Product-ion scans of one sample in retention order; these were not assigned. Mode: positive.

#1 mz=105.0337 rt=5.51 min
mass/charge  norm. int.
105.033  100
105.074  12

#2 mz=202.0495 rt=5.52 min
mass/charge  norm. int.
170.142  6
177.980  13
202.050  100

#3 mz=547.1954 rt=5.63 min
mass/charge  norm. int.
233.040  3
233.081  23
234.079  3
253.130  4
268.832  3
277.180  3
334.218  3
337.001  4
337.106  100
337.242  3
338.041  4
338.111  17
349.238  3
423.155  4
525.309  3
545.183  11
545.328  7
545.377  6

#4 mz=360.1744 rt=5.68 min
mass/charge  norm. int.
149.056  10
153.050  6
163.077  100
164.042  12
177.096  9
193.048  11
243.096  8
245.129  7
247.026  8
300.284  6
303.113  5
333.271  6
339.172  6
341.223  9
343.154  8
343.274  6
344.140  8
358.255  6

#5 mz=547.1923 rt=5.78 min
mass/charge  norm. int.
139.045  4
147.081  4
151.117  4
174.119  4
232.925  4
233.077  11
236.095  5
246.117  4
333.138  3
333.186  4
337.104  100
338.105  28
339.094  4
343.220  4
405.216  4
470.287  4
513.302  4
545.351  18

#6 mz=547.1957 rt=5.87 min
mass/charge  norm. int.
141.066  3
191.109  3
199.009  4
209.119  4
212.209  3
221.143  4
227.122  6
233.078  21
335.168  3
336.982  7
337.028  5
337.102  100
338.106  22
365.080  3
417.165  3
526.362  4
545.227  4
545.301  7

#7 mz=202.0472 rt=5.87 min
mass/charge  norm. int.
141.935  100
143.980  51
159.967  49

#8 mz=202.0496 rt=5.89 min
mass/charge  norm. int.
157.138  5
184.128  14
202.048  100

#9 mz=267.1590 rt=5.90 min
mass/charge  norm. int.
137.099  24
147.103  19
155.148  29
155.198  14
167.086  29
179.147  32
182.107  7
210.094  15
215.034  29
219.802  8
231.177  28
231.215  16
247.214  18
249.127  22
249.191  12
265.192  18
267.156  100

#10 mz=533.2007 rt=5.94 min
mass/charge  norm. int.
105.036  65
160.976  15
163.075  100
178.996  11
215.013  18
227.127  12
283.083  13
357.229  11
362.069  12
362.129  65
420.202  13
503.072  33
503.137  98
504.136  27
505.146  14
522.136  11
531.313  12
531.345  13

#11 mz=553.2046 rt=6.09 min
mass/charge  norm. int.
97.095  4
149.060  19
150.066  3
153.130  2
163.081  3
177.111  3
193.085  5
194.096  3
210.120  2
333.098  8
341.058  3
341.100  4
365.141  3
366.128  2
377.240  3
431.159  5
537.349  3
553.201  100

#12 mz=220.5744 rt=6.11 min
mass/charge  norm. int.
105.012  20
105.032  64
105.058  5
106.027  20
106.038  15
163.022  7
163.074  100
164.057  27
178.996  10
215.023  5

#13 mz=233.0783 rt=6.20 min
mass/charge  norm. int.
105.037  22
214.992  12
215.020  10
215.908  4
227.098  8
233.075  100

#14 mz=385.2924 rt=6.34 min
mass/charge  norm. int.
95.082  2
115.094  2
121.068  2
147.077  2
189.117  3
234.955  2
243.150  3
255.156  2
272.175  2
285.209  2
297.236  1
313.310  2
349.333  2
367.294  1
368.202  2
383.099  2
383.261  2
385.293  100

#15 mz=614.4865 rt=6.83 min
mass/charge  norm. int.
97.097  12
117.083  12
133.087  9
134.084  15
149.061  11
177.103  9
182.129  12
183.210  10
233.018  9
265.164  14
283.140  9
325.198  43
326.207  10
597.428  22
598.459  15
611.470  16
612.446  15
614.487  100

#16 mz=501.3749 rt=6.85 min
mass/charge  norm. int.
95.088  2
108.088  3
117.087  5
127.146  2
171.118  3
175.139  4
201.163  2
233.180  3
243.106  3
291.214  5
309.107  3
309.173  5
349.265  2
483.289  3
499.124  3
499.186  5
499.362  7
501.377  100

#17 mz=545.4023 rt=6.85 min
mass/charge  norm. int.
97.066  3
99.038  3
133.090  3
189.163  3
227.127  6
245.081  3
245.130  3
261.186  3
337.107  15
338.121  3
412.289  3
427.368  3
483.320  3
487.300  3
525.375  4
543.383  7
543.445  2
545.404  100

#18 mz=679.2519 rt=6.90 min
mass/charge  norm. int.
257.131  2
261.100  2
332.228  1
336.992  2
337.107  47
338.111  9
339.108  3
355.273  4
356.287  2
365.135  100
366.132  19
367.143  3
367.230  2
492.337  2
677.074  2
677.337  2
677.353  2
677.483  47

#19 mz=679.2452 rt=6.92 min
mass/charge  norm. int.
243.106  3
251.119  2
311.248  3
335.173  2
336.940  2
337.027  3
337.103  50
338.114  11
339.114  2
355.283  5
364.908  2
365.015  3
365.136  100
366.139  20
367.117  2
367.148  3
519.342  1
677.481  32

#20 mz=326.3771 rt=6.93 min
mass/charge  norm. int.
95.089  4
109.085  4
113.086  4
159.118  7
179.149  4
183.147  4
186.225  8
187.212  4
197.155  4
227.196  4
265.098  5
269.147  4
272.252  4
292.277  4
302.128  4
307.264  20
308.263  8
326.377  100

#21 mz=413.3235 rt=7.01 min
mass/charge  norm. int.
111.046  3
137.132  3
141.058  4
148.054  3
195.140  3
234.234  3
235.174  3
243.143  3
259.235  3
263.236  4
352.279  3
376.309  3
393.359  3
395.361  10
397.304  3
411.286  3
411.369  7
413.325  100

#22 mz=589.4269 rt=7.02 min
mass/charge  norm. int.
86.968  1
99.046  2
131.087  1
207.079  1
269.193  2
311.254  2
313.094  1
316.149  1
337.097  1
387.170  1
409.341  6
410.342  5
411.324  2
413.383  1
427.369  2
572.414  2
587.352  2
589.429  100

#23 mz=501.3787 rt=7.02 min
mass/charge  norm. int.
95.046  3
123.081  4
177.091  3
185.079  3
234.180  3
283.174  3
295.261  3
327.241  3
341.311  2
415.315  2
421.244  2
440.969  3
446.116  3
481.358  3
498.361  5
499.283  5
499.319  7
501.379  100

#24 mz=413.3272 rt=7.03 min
mass/charge  norm. int.
91.069  21
105.069  19
109.105  41
135.111  21
159.086  22
175.148  22
177.133  24
177.164  28
215.190  25
233.087  20
238.725  25
276.282  20
296.185  19
369.356  21
393.348  29
395.382  45
411.262  27
411.359  100

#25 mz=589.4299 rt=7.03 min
mass/charge  norm. int.
136.052  2
173.128  2
177.095  2
204.094  2
227.131  2
248.175  3
291.182  2
315.183  3
337.104  3
409.344  9
410.344  3
411.358  3
428.366  2
569.387  2
586.349  3
586.434  2
587.371  3
589.427  100

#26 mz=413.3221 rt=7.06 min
mass/charge  norm. int.
171.103  3
177.123  3
203.100  3
229.160  3
251.194  4
255.140  3
269.251  3
271.135  4
275.264  4
276.267  3
287.246  3
297.260  3
393.340  3
397.324  4
411.282  4
411.322  6
411.359  27
413.323  100

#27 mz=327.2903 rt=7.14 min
mass/charge  norm. int.
123.113  18
141.128  35
176.059  22
177.164  18
179.144  20
194.150  11
199.177  16
219.201  17
291.250  19
291.274  12
308.266  14
309.272  12
309.298  15
311.209  13
325.122  24
325.202  96
325.273  53
327.292  100

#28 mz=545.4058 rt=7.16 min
mass/charge  norm. int.
81.027  4
87.046  4
149.017  3
163.142  5
165.047  4
186.128  4
197.112  4
207.144  3
233.085  8
337.101  28
338.094  4
430.293  4
437.340  4
506.340  4
528.408  4
543.304  6
543.379  5
545.399  100

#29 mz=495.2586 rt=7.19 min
mass/charge  norm. int.
211.092  5
231.203  5
245.182  5
251.206  5
256.255  6
325.725  5
383.061  8
383.136  23
436.271  5
439.193  49
440.142  5
440.202  7
455.350  6
479.402  12
493.237  8
493.295  17
493.371  5
495.256  100

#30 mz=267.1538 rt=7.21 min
mass/charge  norm. int.
124.123  58
207.181  77
227.185  42
231.116  79
234.178  100
251.244  61

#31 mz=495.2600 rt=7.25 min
mass/charge  norm. int.
135.106  2
211.145  5
239.240  2
271.195  3
275.209  2
277.217  2
315.131  2
327.068  3
383.120  5
439.194  16
440.132  3
440.202  3
441.186  2
455.342  2
493.227  3
493.272  5
493.335  10
495.254  100

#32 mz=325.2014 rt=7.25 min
mass/charge  norm. int.
109.109  7
111.081  8
111.967  8
121.105  7
133.103  9
155.184  7
171.138  8
178.142  8
183.208  8
199.173  14
207.165  7
215.130  7
227.210  8
265.248  29
267.134  7
269.137  11
287.270  9
325.201  100

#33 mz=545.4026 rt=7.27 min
mass/charge  norm. int.
209.065  1
209.130  2
217.135  2
227.024  1
227.160  2
233.083  2
337.104  15
337.246  2
338.093  1
359.172  1
479.323  1
509.338  1
509.414  2
525.310  2
528.392  1
543.348  1
543.402  2
545.402  100

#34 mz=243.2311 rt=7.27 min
mass/charge  norm. int.
101.060  56
103.058  84
103.078  68
125.095  70
133.051  48
157.126  100
200.207  63
207.101  70
225.223  76
241.162  76

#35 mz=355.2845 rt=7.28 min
mass/charge  norm. int.
97.027  15
97.107  20
123.121  15
133.083  18
147.084  21
175.117  19
222.064  18
266.253  18
299.147  17
319.211  18
331.277  18
331.309  18
337.260  16
350.310  21
353.151  15
353.264  37
353.339  16
355.280  100

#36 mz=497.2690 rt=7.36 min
mass/charge  norm. int.
161.133  5
184.183  6
193.159  4
201.172  5
223.030  5
277.214  12
295.234  7
385.125  4
386.151  5
437.331  5
441.157  8
441.206  14
442.228  6
479.412  6
494.351  6
495.259  8
495.361  6
497.271  100

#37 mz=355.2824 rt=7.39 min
mass/charge  norm. int.
87.061  34
93.028  23
150.121  27
177.093  27
225.078  27
237.182  41
247.218  27
247.251  27
253.274  27
289.268  31
294.284  31
320.285  21
331.289  100
332.300  23
333.334  29
335.302  38
337.298  23
353.230  21

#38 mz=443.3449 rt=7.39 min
mass/charge  norm. int.
87.047  29
95.079  20
105.073  24
131.085  21
143.075  20
153.098  26
171.123  27
177.031  22
199.140  23
261.108  20
315.101  21
333.089  38
335.269  28
389.179  33
399.346  24
423.295  32
441.254  47
441.320  100

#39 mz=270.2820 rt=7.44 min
mass/charge  norm. int.
83.088  16
85.103  16
107.076  17
111.083  14
128.151  10
129.097  16
135.105  9
185.156  12
195.168  13
214.176  8
229.241  12
233.189  12
233.227  11
237.749  12
251.159  18
251.188  11
251.227  20
270.283  100

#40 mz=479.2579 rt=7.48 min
mass/charge  norm. int.
147.104  5
217.139  5
293.176  7
367.096  5
367.144  8
368.133  7
385.230  6
423.202  10
423.281  5
431.274  6
459.237  6
459.347  6
461.371  7
462.359  6
463.283  5
476.298  8
477.321  5
479.261  100

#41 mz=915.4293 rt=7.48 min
mass/charge  norm. int.
95.088  4
218.103  3
259.044  3
261.006  3
309.282  6
311.288  3
315.083  3
315.104  4
497.206  3
500.231  3
527.258  3
575.297  3
601.206  6
601.313  100
602.275  11
602.311  15
603.288  6
604.327  3

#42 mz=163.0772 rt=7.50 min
mass/charge  norm. int.
91.056  18
105.033  33
163.078  100

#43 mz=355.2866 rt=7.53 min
mass/charge  norm. int.
87.025  87
99.062  73
128.926  24
177.180  92
201.115  87
213.158  43
222.041  41
315.231  47
321.313  65
331.256  83
332.301  37
332.326  72
333.315  60
337.258  83
337.313  72
338.199  68
338.264  65
339.338  100

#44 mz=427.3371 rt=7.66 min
mass/charge  norm. int.
83.085  7
113.040  7
152.152  7
173.140  7
182.019  7
191.137  8
203.156  9
224.109  7
365.132  7
365.316  7
384.345  10
408.357  7
409.288  7
411.308  8
411.374  13
425.241  8
425.347  10
427.343  100

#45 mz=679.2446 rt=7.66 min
mass/charge  norm. int.
187.118  3
279.177  3
320.051  3
337.103  40
338.095  15
339.103  4
365.063  4
365.135  100
366.072  3
366.128  15
367.144  3
416.248  3
439.220  3
561.404  3
584.436  3
676.499  3
677.401  3
677.469  3

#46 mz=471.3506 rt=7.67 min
mass/charge  norm. int.
109.064  19
109.091  12
147.119  13
187.088  27
197.136  18
218.187  13
225.143  16
225.175  12
261.110  13
273.190  13
353.141  12
407.325  12
409.318  15
451.301  13
453.334  14
453.423  17
469.359  14
471.357  100

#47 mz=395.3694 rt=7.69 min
mass/charge  norm. int.
95.087  19
105.077  20
107.083  14
133.100  20
135.112  16
173.134  14
183.132  15
256.211  15
264.279  14
275.282  23
286.262  16
303.305  16
337.109  20
359.195  19
377.232  14
377.294  15
379.310  18
395.364  100

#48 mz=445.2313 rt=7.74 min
mass/charge  norm. int.
95.081  25
97.068  29
101.099  31
177.168  43
189.109  27
197.135  26
217.171  42
218.150  32
221.227  29
225.181  25
236.267  29
283.212  28
287.209  39
315.242  25
387.202  26
427.355  89
443.329  100
445.230  85

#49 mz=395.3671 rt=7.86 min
mass/charge  norm. int.
91.058  10
107.084  11
111.117  11
139.151  14
157.101  11
159.121  21
160.130  11
173.132  9
175.149  17
195.128  11
215.189  16
243.197  10
283.231  16
297.255  14
301.220  11
311.271  13
393.364  15
395.365  100

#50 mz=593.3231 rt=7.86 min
mass/charge  norm. int.
175.122  7
182.162  5
185.114  5
233.042  7
279.232  7
340.374  5
363.148  7
385.336  5
390.359  6
421.366  5
519.239  5
529.329  7
537.263  12
579.330  7
590.272  5
591.286  10
591.339  9
593.330  100

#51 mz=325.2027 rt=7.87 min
mass/charge  norm. int.
123.118  68
139.074  100
156.132  69
160.096  93
192.025  47
196.087  58
225.148  48
243.253  73
274.749  23
277.932  17
309.291  56
310.303  64

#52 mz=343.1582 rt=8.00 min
mass/charge  norm. int.
95.089  14
100.013  11
104.992  2
105.032  27
111.091  8
111.111  6
163.079  100
164.086  16
171.100  12
239.264  11
251.285  8
303.897  3
306.245  8
316.215  7
341.305  7
341.328  9

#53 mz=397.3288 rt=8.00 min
mass/charge  norm. int.
109.104  14
145.090  10
174.138  9
213.163  18
235.257  11
255.199  11
256.211  11
261.250  9
274.256  11
308.253  14
317.319  9
379.290  11
380.352  12
381.344  8
395.153  10
395.308  26
395.361  38
397.329  100

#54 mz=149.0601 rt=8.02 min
mass/charge  norm. int.
105.029  9
149.061  100

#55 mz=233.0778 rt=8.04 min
mass/charge  norm. int.
174.614  3
233.078  100

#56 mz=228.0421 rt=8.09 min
mass/charge  norm. int.
82.095  28
91.049  100
220.861  28

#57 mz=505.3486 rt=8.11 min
mass/charge  norm. int.
141.167  18
199.123  12
208.134  8
217.147  15
251.130  19
309.284  21
311.293  10
337.309  15
367.186  9
412.362  12
463.312  18
463.368  21
469.358  9
470.509  9
471.388  10
489.346  13
489.414  16
505.353  100

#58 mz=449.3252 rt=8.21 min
mass/charge  norm. int.
195.049  7
246.183  6
257.168  5
261.129  8
273.254  6
283.144  5
289.217  5
290.110  8
317.116  7
373.350  5
376.323  5
377.327  6
401.307  6
432.362  5
433.335  6
447.278  11
447.333  6
449.325  100

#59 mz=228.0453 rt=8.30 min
mass/charge  norm. int.
157.107  6
201.949  6
228.045  100

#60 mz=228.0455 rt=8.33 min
mass/charge  norm. int.
95.040  60
107.066  100
122.101  22

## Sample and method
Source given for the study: environmental samples
Mass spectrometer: maXis
Treatment: cadaver decomposition
Method: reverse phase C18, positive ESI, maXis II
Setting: semi-arid steppe facility
Material: soil swab near human cadaver
Data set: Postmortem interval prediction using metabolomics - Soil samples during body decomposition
